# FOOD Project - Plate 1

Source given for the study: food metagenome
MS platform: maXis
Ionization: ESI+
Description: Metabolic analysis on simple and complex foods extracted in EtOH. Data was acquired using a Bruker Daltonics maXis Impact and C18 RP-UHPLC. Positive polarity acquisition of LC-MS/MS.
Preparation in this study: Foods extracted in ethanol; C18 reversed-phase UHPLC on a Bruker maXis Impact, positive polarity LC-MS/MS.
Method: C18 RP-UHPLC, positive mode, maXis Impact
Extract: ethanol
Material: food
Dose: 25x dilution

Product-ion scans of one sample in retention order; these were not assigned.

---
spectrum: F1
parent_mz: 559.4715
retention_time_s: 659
mz: [459.3793, 460.3898, 557.4542, 559.4709]
h: [76, 45, 573, 1000]

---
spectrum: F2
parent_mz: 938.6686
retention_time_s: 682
mz: [283.2640, 311.2927, 312.2973, 938.6614]
h: [346, 133, 58, 1000]

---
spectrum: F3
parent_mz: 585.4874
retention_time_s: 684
mz: [558.0132, 585.4875]
h: [63, 1000]

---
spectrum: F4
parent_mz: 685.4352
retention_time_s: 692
mz: [553.3401, 685.4354]
h: [24, 1000]

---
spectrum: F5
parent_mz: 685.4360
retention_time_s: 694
mz: [496.2667, 685.4359]
h: [15, 1000]

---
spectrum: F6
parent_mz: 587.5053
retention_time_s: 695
mz: [487.4073, 585.4871, 587.5016]
h: [53, 137, 1000]

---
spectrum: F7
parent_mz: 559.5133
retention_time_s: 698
mz: [557.4554, 559.5181]
h: [124, 1000]

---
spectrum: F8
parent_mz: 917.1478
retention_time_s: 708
mz: [283.2652, 284.2711, 311.2962, 917.1476]
h: [196, 79, 85, 1000]

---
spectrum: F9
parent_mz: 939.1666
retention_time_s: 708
mz: [283.2641, 311.2925, 939.1650]
h: [229, 169, 1000]

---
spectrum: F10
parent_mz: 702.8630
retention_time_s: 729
mz: [90.9771, 158.9638, 226.9512, 227.9554, 228.9548, 294.9394, 362.9254, 430.9154]
h: [65, 205, 1000, 43, 22, 53, 144, 82]

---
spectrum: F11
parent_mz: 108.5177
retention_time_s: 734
mz: [90.9491, 97.0105, 99.9469, 101.9476, 106.0141]
h: [351, 1000, 702, 269, 253]
